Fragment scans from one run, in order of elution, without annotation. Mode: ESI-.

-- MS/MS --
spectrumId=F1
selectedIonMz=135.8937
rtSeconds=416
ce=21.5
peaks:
135.8935(1000)
93.0328(61)
56.0237(40)

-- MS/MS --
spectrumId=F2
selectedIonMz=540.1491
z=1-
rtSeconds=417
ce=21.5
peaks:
99.9243(1000)
200.8583(917)
199.8505(837)
381.1734(532)
258.9025(88)
115.9196(84)
433.8802(77)
180.2238(73)
51.9595(73)
74.0308(68)
317.3262(65)
133.8489(62)

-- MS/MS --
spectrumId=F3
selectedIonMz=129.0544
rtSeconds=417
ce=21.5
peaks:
99.9241(1000)
85.0278(946)
129.0541(691)
101.0227(321)
119.1259(257)

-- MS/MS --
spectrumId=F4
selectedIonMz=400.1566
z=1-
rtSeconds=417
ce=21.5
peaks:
69.9286(1000)
355.1584(553)
118.9228(411)
69.9329(384)
99.9243(338)
115.9191(271)
281.7874(199)
251.8867(154)
126.8556(141)
91.9961(130)
76.1111(124)
144.9221(121)

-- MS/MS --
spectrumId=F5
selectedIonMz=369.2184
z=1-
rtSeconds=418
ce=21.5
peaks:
295.1813(1000)
233.1655(567)
243.7973(160)
175.8611(153)

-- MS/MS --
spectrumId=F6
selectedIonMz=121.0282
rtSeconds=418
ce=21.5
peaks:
121.0281(1000)
70.0770(171)
70.0728(55)
94.0281(49)
88.0438(24)
103.0399(23)
101.1112(22)
66.0708(21)

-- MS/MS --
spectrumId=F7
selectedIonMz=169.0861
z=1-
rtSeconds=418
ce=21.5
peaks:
125.0958(1000)
169.0862(427)
71.0488(55)
125.0596(55)
97.0641(54)
123.0801(52)
71.0123(39)
98.1190(39)
130.8356(35)
155.8538(34)
79.0220(31)
71.0381(31)

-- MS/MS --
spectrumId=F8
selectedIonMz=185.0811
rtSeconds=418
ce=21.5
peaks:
141.0909(1000)
185.0809(738)
156.8938(521)
140.8988(384)
70.8919(305)
125.0961(228)
123.0803(111)
167.0701(76)
116.9274(74)
58.9185(70)
138.8898(65)

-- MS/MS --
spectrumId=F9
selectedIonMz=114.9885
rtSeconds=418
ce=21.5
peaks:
99.9243(1000)
68.9942(159)
97.9299(88)

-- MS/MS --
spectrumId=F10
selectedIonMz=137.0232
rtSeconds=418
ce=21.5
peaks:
93.0330(1000)
137.0231(825)
108.0200(248)
109.0282(122)
92.8854(118)

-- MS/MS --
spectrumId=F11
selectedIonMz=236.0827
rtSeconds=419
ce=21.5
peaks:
178.0397(1000)
176.0241(922)
103.9189(669)
91.9300(396)
236.0841(209)
174.0101(198)
145.9296(194)
112.9839(155)
96.0215(142)

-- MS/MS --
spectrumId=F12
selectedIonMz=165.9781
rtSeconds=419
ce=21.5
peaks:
165.9781(1000)
134.0054(11)
111.0798(5)

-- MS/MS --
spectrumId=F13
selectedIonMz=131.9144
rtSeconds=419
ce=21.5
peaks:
115.9193(1000)
100.9321(72)
99.9245(67)

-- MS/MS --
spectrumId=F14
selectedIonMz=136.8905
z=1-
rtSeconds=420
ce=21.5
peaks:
136.8905(1000)
93.0332(129)
69.0952(14)
112.9406(13)
90.0573(13)

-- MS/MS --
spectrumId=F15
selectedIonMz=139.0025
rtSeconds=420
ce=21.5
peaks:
139.0027(1000)
111.0072(621)
95.0482(216)
68.0128(207)

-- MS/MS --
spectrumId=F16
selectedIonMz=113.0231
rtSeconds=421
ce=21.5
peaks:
68.9942(1000)

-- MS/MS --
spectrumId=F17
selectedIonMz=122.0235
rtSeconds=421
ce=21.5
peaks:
122.0236(1000)
94.0284(345)
79.9808(48)

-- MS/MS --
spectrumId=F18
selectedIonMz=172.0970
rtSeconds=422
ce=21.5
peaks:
111.0802(1000)
172.0968(729)
69.9857(467)
69.9900(282)
128.0785(96)
83.0485(77)
95.8887(72)
118.9592(69)

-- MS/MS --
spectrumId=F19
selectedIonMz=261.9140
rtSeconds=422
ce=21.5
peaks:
149.9357(1000)
70.0689(970)
203.8584(456)
193.9255(425)
112.9841(340)
70.0648(326)
202.8566(238)
147.9197(226)
217.9245(173)
88.9663(125)
203.9074(124)

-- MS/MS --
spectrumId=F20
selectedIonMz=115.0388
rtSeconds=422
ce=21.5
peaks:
99.9244(1000)
68.9942(143)
97.9300(115)

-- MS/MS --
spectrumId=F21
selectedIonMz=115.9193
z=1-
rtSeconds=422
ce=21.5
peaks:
115.9193(1000)
99.9243(114)

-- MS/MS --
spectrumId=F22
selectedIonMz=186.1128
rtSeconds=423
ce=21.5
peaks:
186.1127(1000)
125.0958(648)
158.8923(143)
142.8972(40)
127.8880(34)
59.0124(33)
139.8883(24)
103.9790(24)
157.9259(24)
64.8886(24)

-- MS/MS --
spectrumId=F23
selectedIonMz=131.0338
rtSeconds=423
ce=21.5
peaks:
113.9248(1000)
99.9244(249)
87.0437(242)
85.0643(102)
131.0339(89)
98.9375(72)

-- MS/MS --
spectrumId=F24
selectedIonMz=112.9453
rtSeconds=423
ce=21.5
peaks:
68.9942(1000)

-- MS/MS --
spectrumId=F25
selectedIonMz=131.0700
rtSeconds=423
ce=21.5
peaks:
113.9248(1000)
99.9243(480)
87.0437(274)
131.0700(223)
85.0644(181)
88.0745(45)
59.0890(40)

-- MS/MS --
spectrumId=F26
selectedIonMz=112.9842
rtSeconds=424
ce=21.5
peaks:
68.9942(1000)
112.9842(91)

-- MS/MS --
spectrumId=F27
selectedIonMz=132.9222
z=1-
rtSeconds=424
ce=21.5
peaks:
115.9193(1000)
132.9222(186)
100.9322(79)
116.9195(43)

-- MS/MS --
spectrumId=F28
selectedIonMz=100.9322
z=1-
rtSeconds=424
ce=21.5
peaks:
100.9321(1000)
99.9243(280)
100.9246(227)
100.8986(8)
100.9628(7)

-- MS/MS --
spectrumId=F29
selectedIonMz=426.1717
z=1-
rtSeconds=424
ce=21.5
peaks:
381.1739(1000)
99.9243(625)
144.9223(458)
115.9193(375)
100.9321(164)
70.9118(41)
116.9273(35)

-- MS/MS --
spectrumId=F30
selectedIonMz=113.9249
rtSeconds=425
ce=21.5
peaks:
113.9249(1000)
68.9942(393)
69.9976(322)
97.9299(114)

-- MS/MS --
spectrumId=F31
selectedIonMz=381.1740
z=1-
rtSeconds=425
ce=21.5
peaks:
381.1740(1000)
116.9271(81)
337.1845(16)
99.9245(12)
115.9193(10)
369.1750(9)
100.9326(7)

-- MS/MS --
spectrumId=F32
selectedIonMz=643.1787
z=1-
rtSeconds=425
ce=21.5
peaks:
158.9746(1000)
115.9194(464)
100.9322(202)
357.0797(57)
465.1314(56)
206.2323(55)
278.7755(44)

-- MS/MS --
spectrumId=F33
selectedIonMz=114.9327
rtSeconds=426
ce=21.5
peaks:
114.9327(1000)
99.9243(744)
68.9942(137)
97.9299(105)
70.9073(43)
70.9115(29)

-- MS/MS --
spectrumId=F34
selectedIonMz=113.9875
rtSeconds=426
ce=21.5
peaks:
68.9942(1000)
69.9976(970)
97.9299(338)
113.9875(220)

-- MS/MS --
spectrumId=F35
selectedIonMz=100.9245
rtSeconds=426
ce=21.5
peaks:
100.9246(1000)
70.0211(123)

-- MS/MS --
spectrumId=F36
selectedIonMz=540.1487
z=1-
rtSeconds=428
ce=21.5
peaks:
99.9243(1000)
200.8583(882)
199.8502(817)
381.1733(652)
158.9744(132)
156.9580(98)
359.3095(97)
331.8846(96)
305.3308(92)
64.8859(77)
66.0865(74)

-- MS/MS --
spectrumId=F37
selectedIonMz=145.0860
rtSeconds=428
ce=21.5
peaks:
115.9194(1000)
100.9322(386)
116.9195(102)
99.9244(50)
101.9323(45)
116.9273(38)
83.0488(23)
101.0595(22)

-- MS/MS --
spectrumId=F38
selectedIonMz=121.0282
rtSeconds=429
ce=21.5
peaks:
121.0282(1000)
94.0284(64)

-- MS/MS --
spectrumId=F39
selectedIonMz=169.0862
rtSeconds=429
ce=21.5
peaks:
125.0959(1000)
169.0859(334)
70.0770(225)
70.0727(125)
125.0596(79)
97.0640(58)
71.0484(46)
126.1003(45)
89.0173(34)
121.9020(33)

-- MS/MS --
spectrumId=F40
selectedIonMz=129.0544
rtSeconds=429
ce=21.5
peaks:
69.9316(1000)
69.9274(461)
99.9242(408)
85.0277(396)
101.0229(279)
129.0543(184)
84.9834(157)

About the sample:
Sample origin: Solanum lycopersicum
Instrument: Thermo Q Exactive Plus Orbitrap
Extract: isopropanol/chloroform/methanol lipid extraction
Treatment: hypoxia (48 h waterlogging)
Material: roots
Strain: Moneymaker
Method: C30 reversed phase, negative mode
Sample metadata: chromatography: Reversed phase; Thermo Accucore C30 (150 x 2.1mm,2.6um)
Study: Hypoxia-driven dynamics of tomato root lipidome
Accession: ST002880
